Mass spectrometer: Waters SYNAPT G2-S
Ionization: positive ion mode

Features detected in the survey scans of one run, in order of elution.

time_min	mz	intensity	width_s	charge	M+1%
4.31	521.2727	4.1e3	59	1	40
4.31	254.1176	3.3e3	26	-	-
4.31	241.1583	1.8e3	34	-	-
4.31	366.1714	1.6e3	38	-	-
4.31	395.2541	1.5e3	21	-	-
4.31	153.0691	1.4e3	29	-	-
4.31	152.0623	1.2e3	38	-	-
4.31	197.1317	1.2e3	21	-	-
4.31	519.2363	1.2e3	37	-	-
4.31	171.1166	1.1e3	54	-	-
4.37	352.1569	2.2e3	29	-	-
4.37	141.0701	1.7e3	21	-	-
4.37	165.0694	1.7e3	43	-	-
4.37	179.0852	1.4e3	54	-	-
4.37	295.2054	1.4e3	63	-	-
4.37	210.1356	1.2e3	17	-	-
4.37	237.1629	1.1e3	47	-	-
4.37	547.2924	9.3e2	30	-	-
4.37	241.1955	9.1e2	21	-	-
4.45	690.2818	4.9e3	21	-	-
4.45	137.1254	4.7e3	21	-	-
4.45	360.2737	3.1e3	26	-	-
4.45	137.3192	2.6e3	34	-	-
4.45	135.0669	2.6e3	26	-	-
4.45	137.2710	2.3e3	21	-	-
4.45	169.0992	2.2e3	29	-	-
4.45	137.3532	2.1e3	17	-	-
4.45	781.1476	1.8e3	102	-	-
4.45	687.1908	1.5e3	55	-	-
4.45	137.2484	1.5e3	21	-	-
4.45	157.1008	1.3e3	29	-	-
4.45	200.9658	1.3e3	21	-	-
4.45	137.2184	1.3e3	21	-	-
4.51	516.2983	3.5e3	21	-	-
4.51	198.9678	2.5e3	29	-	-
4.51	137.3024	1.9e3	29	-	-
4.51	137.3393	1.8e3	21	-	-
4.51	335.0054	1.5e3	21	-	-
4.51	137.3325	1.4e3	38	-	-
4.51	465.3450	1.0e3	29	-	-
4.51	388.3928	7.3e2	42	-	-
4.57	311.0310	4.6e3	21	-	-
4.57	137.3106	4.2e3	21	-	-
4.57	137.2070	3.5e3	21	-	-
4.57	212.9577	2.4e3	26	-	-
4.57	705.1300	2.2e3	102	-	-
4.57	137.1679	2.0e3	21	-	-
4.57	137.1547	1.8e3	21	-	-
4.57	219.0363	1.7e3	21	-	-
4.57	137.2544	1.4e3	26	-	-
4.57	417.3394	1.2e3	41	-	-
4.57	822.5401	1.1e3	21	-	-
4.57	412.3036	8.2e2	37	-	-
4.57	437.3128	7.6e2	17	-	-
4.57	810.5220	7.4e2	24	-	-
4.65	547.1863	3.6e3	26	-	-
4.65	602.2652	2.8e3	29	-	-
4.65	779.1496	2.4e3	101	-	-
4.65	409.2814	1.8e3	50	-	-
4.65	586.2688	1.7e3	55	-	-
4.65	181.0101	1.3e3	26	-	-
4.65	306.3062	9.2e2	171	-	-
4.71	309.0483	5.1e3	21	-	-
4.71	381.2502	4.6e3	33	-	-
4.71	293.0744	2.9e3	21	-	-
4.71	271.0922	2.3e3	26	-	-
4.71	122.0241	2.2e3	46	-	-
4.71	116.1076	1.7e3	17	-	-
4.71	175.0018	1.2e3	21	-	-
4.71	365.2770	1.1e3	17	-	-
4.80	240.2686	2.6e3	256	-	-
4.80	386.2769	1.7e3	83	-	-
4.80	217.1042	1.5e3	33	-	-
4.80	677.2434	1.4e3	21	-	-
4.80	515.5365	1.3e3	290	-	-
4.80	540.2434	1.0e3	17	-	-
4.80	124.0251	1.0e3	33	-	-
4.80	239.1780	7.4e2	38	-	-
4.86	176.1283	2.3e3	26	-	-
4.86	326.3778	2.0e3	307	-	-
4.86	341.0176	1.4e3	185	-	-
4.86	209.1742	1.3e3	33	-	-
4.86	291.0488	1.3e3	17	-	-
4.86	201.1236	1.2e3	34	-	-
4.86	479.2652	1.0e3	93	-	-
4.94	721.5046	5.7e3	92	1	50
4.94	268.2636	5.0e3	67	-	-
4.94	361.3653	2.9e3	323	-	-
4.94	324.3259	2.6e3	76	-	-
4.94	228.1017	1.5e3	16	-	-
4.94	371.2270	1.3e3	79	-	-
4.94	178.1438	1.2e3	50	-	-
4.94	564.3575	1.2e3	75	-	-
4.94	430.3882	1.1e3	141	-	-
4.94	212.2011	9.8e2	71	-	-
4.94	277.1921	7.9e2	67	-	-
5.00	835.2368	4.5e3	79	-	-
5.00	155.0823	4.1e3	38	-	-
5.00	580.3038	3.3e3	33	-	-
5.00	687.2006	3.0e3	143	-	-
